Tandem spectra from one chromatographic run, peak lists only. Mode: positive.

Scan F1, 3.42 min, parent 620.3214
540.0062 : 100; 477.9897 : 37; 558.0162 : 37; 475.9928 : 23; 455.9875 : 19; 393.9720 : 17; 413.9762 : 13; 415.9731 : 12; 331.9521 : 12; 541.0092 : 11; 351.9604 : 9; 289.9435 : 6; 457.9846 : 6; 373.9644 : 5; 353.9582 : 5; 269.9348 : 4; 478.9853 : 4; 476.9969 : 4; 329.9582 : 4; 559.0183 : 3; 395.9663 : 3; 290.9283 : 3; 156.0759 : 3; 125.9900 : 3; 141.1010 : 3; 333.9506 : 3; 287.9468 : 3; 291.9379 : 3; 352.9471 : 3; 245.9351 : 3; 411.9809 : 3; 311.9482 : 3; 481.2408 : 3; 496.0040 : 2; 169.0979 : 2; 274.9290 : 2

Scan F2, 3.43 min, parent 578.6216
141.1021 : 100; 169.0967 : 98; 156.0767 : 90; 298.1393 : 58; 110.0710 : 56; 395.1923 : 36; 126.0547 : 31; 495.2200 : 24; 195.1122 : 23; 70.0661 : 22; 227.1019 : 22; 98.0601 : 22; 397.2075 : 20; 494.2600 : 19; 267.1084 : 18; 266.1490 : 18; 490.2409 : 17; 255.1439 : 16; 396.1524 : 16; 366.1772 : 15; 488.2309 : 15; 167.1178 : 15; 326.1688 : 14; 522.5934 : 13; 466.2662 : 13; 513.2286 : 13; 554.9447 : 12; 522.9255 : 12; 384.1861 : 11; 490.5754 : 10; 463.2294 : 10; 369.2132 : 10; 378.1383 : 10; 237.1346 : 10; 299.1428 : 9; 492.2448 : 9

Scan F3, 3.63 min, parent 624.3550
622.0292 : 100; 540.0054 : 12; 477.9891 : 4; 558.0164 : 4; 475.9930 : 3; 393.9702 : 3; 455.9878 : 2

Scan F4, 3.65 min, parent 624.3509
622.0291 : 100; 540.0059 : 10; 477.9891 : 4; 558.0160 : 4; 393.9703 : 2; 475.9944 : 2

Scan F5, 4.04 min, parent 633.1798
633.1797 : 100; 331.0988 : 15; 325.0701 : 5; 303.0871 : 4; 483.1110 : 4; 337.0526 : 3; 116.0689 : 3; 487.1245 : 3; 622.0276 : 2; 129.1036 : 2

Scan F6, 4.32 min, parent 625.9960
623.0319 : 100; 624.0354 : 17; 622.0301 : 16; 541.0089 : 10; 540.0031 : 4; 477.9885 : 4; 559.0192 : 3; 478.9911 : 2; 476.9930 : 2

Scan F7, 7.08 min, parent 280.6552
184.0724 : 100; 136.9313 : 62; 125.0019 : 39; 118.9206 : 36; 216.9769 : 32; 180.9565 : 30; 139.0314 : 30; 204.0424 : 28; 172.9508 : 28; 112.9909 : 27; 154.9443 : 23; 86.0974 : 21; 124.0890 : 19; 149.0135 : 19; 108.0438 : 18; 190.9634 : 18; 258.0429 : 17; 240.0927 : 17; 198.9625 : 15; 166.0643 : 14

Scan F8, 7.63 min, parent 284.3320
284.3308 : 100; 184.0719 : 8; 154.9412 : 5; 112.9901 : 4; 60.0824 : 4; 131.0034 : 3

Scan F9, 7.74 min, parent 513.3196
341.3058 : 100; 449.2423 : 21; 184.0739 : 16; 342.3082 : 15; 155.0099 : 10; 510.3864 : 9; 173.0215 : 9; 104.1056 : 9; 450.2396 : 8; 510.2905 : 7; 124.9398 : 5; 167.9754 : 5; 98.9860 : 5

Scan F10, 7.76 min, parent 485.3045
445.2690 : 100; 176.9930 : 39; 446.2730 : 13; 184.0739 : 12; 427.2520 : 8; 479.2491 : 8; 461.2404 : 7; 145.9949 : 7; 308.9489 : 6; 195.0035 : 5; 136.9309 : 5; 364.9725 : 5; 365.3056 : 5; 482.3602 : 4; 120.9692 : 4; 210.9696 : 4; 312.3279 : 4; 154.9414 : 4; 228.9778 : 4; 346.9588 : 3; 294.3042 : 3

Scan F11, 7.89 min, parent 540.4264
340.3220 : 100; 184.0727 : 42; 283.2643 : 37; 540.4288 : 25; 341.3247 : 23; 123.1155 : 18; 102.0923 : 10; 284.2650 : 7; 366.3372 : 5; 146.9811 : 4; 342.3281 : 3; 185.0785 : 3; 482.3567 : 3; 300.2911 : 2; 95.0858 : 2; 367.3459 : 2

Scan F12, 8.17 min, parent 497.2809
497.2810 : 100; 441.2173 : 34; 184.0735 : 11; 442.2242 : 7; 385.1580 : 4; 443.2200 : 4; 85.0302 : 3

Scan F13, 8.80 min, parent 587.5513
587.5486 : 100; 184.0746 : 9; 558.0123 : 4

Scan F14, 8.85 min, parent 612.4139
612.4164 : 100; 283.2607 : 5; 609.3414 : 3; 610.3616 : 3

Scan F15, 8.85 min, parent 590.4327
587.5509 : 100; 588.5534 : 40; 587.4147 : 36; 588.4163 : 21; 184.0754 : 4

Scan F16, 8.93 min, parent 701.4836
701.4839 : 100; 184.0734 : 5; 310.2821 : 2; 311.2905 : 1; 185.0750 : 1

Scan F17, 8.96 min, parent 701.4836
701.4830 : 100; 184.0730 : 27; 558.4247 : 3; 185.0788 : 3

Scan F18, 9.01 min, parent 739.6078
184.0735 : 100; 381.2984 : 45; 382.3012 : 10; 125.0007 : 3

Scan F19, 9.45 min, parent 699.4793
699.4791 : 100; 184.0736 : 33; 389.2549 : 4; 447.2975 : 4

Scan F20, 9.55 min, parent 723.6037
723.6036 : 100; 184.0735 : 17; 185.0772 : 1; 720.5943 : 1; 721.5994 : 1

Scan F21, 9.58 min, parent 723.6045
184.0735 : 100; 723.6033 : 89; 185.0769 : 7; 720.5946 : 5; 721.5927 : 3

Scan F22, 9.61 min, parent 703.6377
703.6350 : 100; 384.3260 : 9; 184.0732 : 5; 401.3545 : 4; 665.6037 : 2; 385.3333 : 2; 666.6058 : 1; 402.3576 : 1; 319.2271 : 1; 145.1038 : 1; 355.3074 : 1; 131.0824 : 1; 367.2954 : 1; 185.0747 : 1

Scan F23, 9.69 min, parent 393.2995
393.3002 : 100; 149.0220 : 38; 184.0735 : 17; 264.2683 : 11; 150.0259 : 9; 265.2755 : 5; 281.1750 : 4

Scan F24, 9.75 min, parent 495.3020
495.3008 : 100; 184.0757 : 11; 85.0289 : 5

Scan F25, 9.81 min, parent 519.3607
184.0733 : 100; 326.2894 : 71; 519.3640 : 19; 268.3001 : 15; 120.0798 : 13; 347.1768 : 12; 327.2924 : 11; 206.0638 : 11; 416.3514 : 11; 481.2824 : 10; 269.3039 : 9; 116.0528 : 8; 166.0873 : 7; 283.2519 : 6; 309.2610 : 6; 185.0784 : 5; 417.3566 : 5; 291.1165 : 5; 125.0011 : 5; 174.0880 : 5; 372.3055 : 4; 502.3305 : 4; 517.3709 : 4; 348.1815 : 4; 370.3466 : 4; 473.3537 : 4

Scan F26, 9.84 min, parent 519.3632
184.0732 : 100; 326.2893 : 27; 347.1797 : 16; 519.3627 : 13; 481.2890 : 9; 185.0778 : 7; 124.9989 : 7; 327.2900 : 6; 291.1117 : 6; 166.0877 : 6; 120.0798 : 5; 268.2990 : 5; 403.2344 : 3; 348.1812 : 3; 309.2625 : 3

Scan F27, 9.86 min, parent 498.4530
498.4530 : 100; 85.0295 : 16; 439.3840 : 10; 184.0709 : 10; 361.2805 : 6; 144.1028 : 5; 270.2812 : 5

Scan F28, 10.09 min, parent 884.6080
884.6081 : 100; 184.0736 : 17; 283.9983 : 12; 881.7572 : 11; 305.9803 : 9; 283.0201 : 7; 325.0042 : 6; 882.7612 : 5; 623.4729 : 5; 627.5370 : 4; 882.5206 : 4; 341.3030 : 3; 266.9975 : 3; 605.5578 : 3

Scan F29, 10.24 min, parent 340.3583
340.3585 : 100; 184.0733 : 30; 236.2393 : 14; 264.2680 : 5; 125.0000 : 5; 237.2428 : 3; 102.0926 : 3; 86.0978 : 2; 88.0776 : 1; 70.0734 : 1; 133.1010 : 1

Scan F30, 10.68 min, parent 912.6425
912.6429 : 100; 305.9810 : 6; 184.0744 : 2; 283.0165 : 2; 910.5227 : 1; 746.6031 : 1

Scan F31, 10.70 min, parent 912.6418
912.6413 : 100; 305.9821 : 5; 184.0742 : 3; 910.5173 : 2; 306.9823 : 1; 743.5816 : 1

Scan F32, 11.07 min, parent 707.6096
707.6085 : 100; 705.5916 : 6; 359.2585 : 1; 184.0720 : 1; 705.5242 : 1; 101.0696 : 1; 663.4438 : 1

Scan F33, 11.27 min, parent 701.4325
645.3682 : 100; 646.3744 : 38; 184.0738 : 17; 535.4347 : 7; 647.3774 : 6; 701.4288 : 6; 560.5041 : 5; 536.4374 : 4; 698.5296 : 4; 699.5172 : 4

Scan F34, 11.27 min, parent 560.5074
560.5042 : 100; 559.5201 : 19; 560.4315 : 3; 559.4374 : 3; 560.3769 : 2

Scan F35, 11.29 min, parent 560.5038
560.5035 : 100; 557.4915 : 3

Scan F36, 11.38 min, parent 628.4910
560.5031 : 100; 561.5040 : 43; 562.5027 : 5; 561.4492 : 4; 123.0396 : 3

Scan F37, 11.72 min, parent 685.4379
685.4376 : 100

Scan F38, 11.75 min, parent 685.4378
685.4379 : 100

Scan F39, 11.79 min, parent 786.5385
124.0873 : 100; 125.0832 : 32; 184.0723 : 23; 123.0914 : 8; 663.4560 : 7; 551.3262 : 6; 127.0866 : 6; 607.3883 : 5; 608.3920 : 4; 664.4580 : 4; 495.2599 : 4; 128.1070 : 2

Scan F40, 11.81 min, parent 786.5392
124.0869 : 100; 184.0739 : 43; 125.0835 : 14; 551.3306 : 7; 783.5503 : 5; 786.5332 : 5; 607.3917 : 5; 665.5249 : 4; 127.0836 : 4; 663.4597 : 4; 126.0862 : 3; 123.0901 : 3; 120.9634 : 3

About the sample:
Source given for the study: food metagenome
Instrument: maXis
Run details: extract: ethanol-water (19:1); material: bovine Marchigiana; method: C18 reverse phase UHPLC, maXis Impact HD, ESI positive, LC-MS/MS
Dataset: GFOP - Food - Italy - Italy plate1
Keywords: food, Italy
